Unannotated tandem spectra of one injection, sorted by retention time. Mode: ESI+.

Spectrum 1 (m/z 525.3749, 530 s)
#m/z	height
133.0948	5
142.9429	5
146.9979	7
147.0775	5
184.8905	5
186.1129	5
187.0090	5
193.0493	6
202.8584	12
223.0753	6
238.0559	5
241.8841	4
243.1194	5
247.0161	5
264.2681	6
268.0728	5
297.9260	5
304.8773	5
305.1308	5
316.9572	6
367.7114	7
380.9197	5
382.2324	5
387.2434	5
497.2126	5
522.6000	6
523.2985	5
525.3758	100

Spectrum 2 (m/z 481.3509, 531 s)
#m/z	height
94.0670	11
106.0826	7
138.9118	6
142.9477	7
156.9524	7
172.0909	7
182.8912	6
184.0033	7
184.8889	7
196.0608	6
204.0125	7
227.2039	6
230.1622	9
254.0903	7
259.1187	6
268.1574	7
290.9021	7
299.0629	8
311.1474	9
311.8667	8
329.2538	9
343.2156	6
374.7134	6
407.8106	8
456.8343	7
478.4326	11
479.3426	7
481.3490	100

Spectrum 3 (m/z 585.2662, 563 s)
#m/z	height
95.0899	8
96.0422	5
98.9851	5
201.0446	5
201.1150	6
213.1099	8
228.1158	6
238.1326	5
247.9669	6
268.1205	8
271.1378	5
286.1297	18
287.1454	8
297.1226	12
299.1387	100
300.1455	20
303.9408	5
331.9432	6
340.1983	6
343.2046	6
391.9775	5
412.9134	6
413.9676	5
437.0889	5
523.8308	5
542.1485	5
558.0151	22
583.3220	6

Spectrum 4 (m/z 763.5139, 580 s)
#m/z	height
101.0703	100
102.0755	18
133.0007	7
167.0889	11
172.0726	11
177.1163	8
244.0595	7
247.0722	8
250.0970	8
280.1023	8
300.1192	12
311.2910	8
319.7737	7
322.8492	11
381.2067	9
411.2665	10
475.3888	7
495.2610	9
519.0137	7
526.8289	7
561.3453	8
573.0319	7
601.5229	11
607.3679	7
607.4473	9
608.4055	8
645.2130	7
680.9180	7

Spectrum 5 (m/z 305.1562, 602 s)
#m/z	height
93.0574	13
97.0483	9
113.0639	8
115.9616	9
119.0000	11
121.0759	9
125.0457	8
149.9680	10
156.0818	13
162.9338	12
167.0761	9
168.0978	9
173.0730	10
184.9835	8
186.1047	10
194.1114	11
199.1181	8
203.0878	8
205.1756	11
206.0565	10
212.2381	15
216.1019	8
217.0265	10
224.0234	8
229.0596	9
265.1284	9
303.1426	9
305.1572	100

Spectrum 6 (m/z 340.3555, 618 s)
#m/z	height
84.0426	9
88.0739	10
97.1011	11
101.0669	8
102.0969	11
103.0917	9
104.0487	11
131.1204	9
136.1256	10
139.0899	10
150.9971	8
152.1083	8
154.1207	10
162.1353	11
171.0439	8
191.0873	9
198.1233	9
199.0479	9
201.1628	11
238.1079	10
243.1502	9
246.1791	9
253.1434	8
256.2720	14
327.2220	9
338.1727	10
338.2923	9
340.3562	100

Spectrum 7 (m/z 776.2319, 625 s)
#m/z	height
147.0653	12
149.0452	29
167.0596	19
223.0607	45
225.0415	16
265.0215	12
267.0008	15
281.0509	22
282.0510	16
285.0095	58
286.0078	15
297.0822	33
299.0616	68
300.0633	27
301.0533	13
317.2473	15
355.0693	100
356.0681	42
357.0674	16
359.0257	40
360.0306	41
361.0318	19
371.1028	40
372.1038	14
415.0279	12
429.0869	34
430.0868	14
445.1199	13

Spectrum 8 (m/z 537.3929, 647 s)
#m/z	height
169.1073	8
214.8885	7
221.1434	12
239.1185	8
281.2883	8
282.0457	7
282.2778	16
283.1787	7
341.0350	12
365.1881	6
383.2787	7
408.7910	7
427.8156	8
431.2686	8
474.0377	6
481.2243	7
534.3076	8
535.3497	4
535.4294	13
537.3934	100

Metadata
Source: Rattus norvegicus
Acquired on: maXis
Method: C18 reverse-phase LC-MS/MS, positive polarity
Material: feces
Project: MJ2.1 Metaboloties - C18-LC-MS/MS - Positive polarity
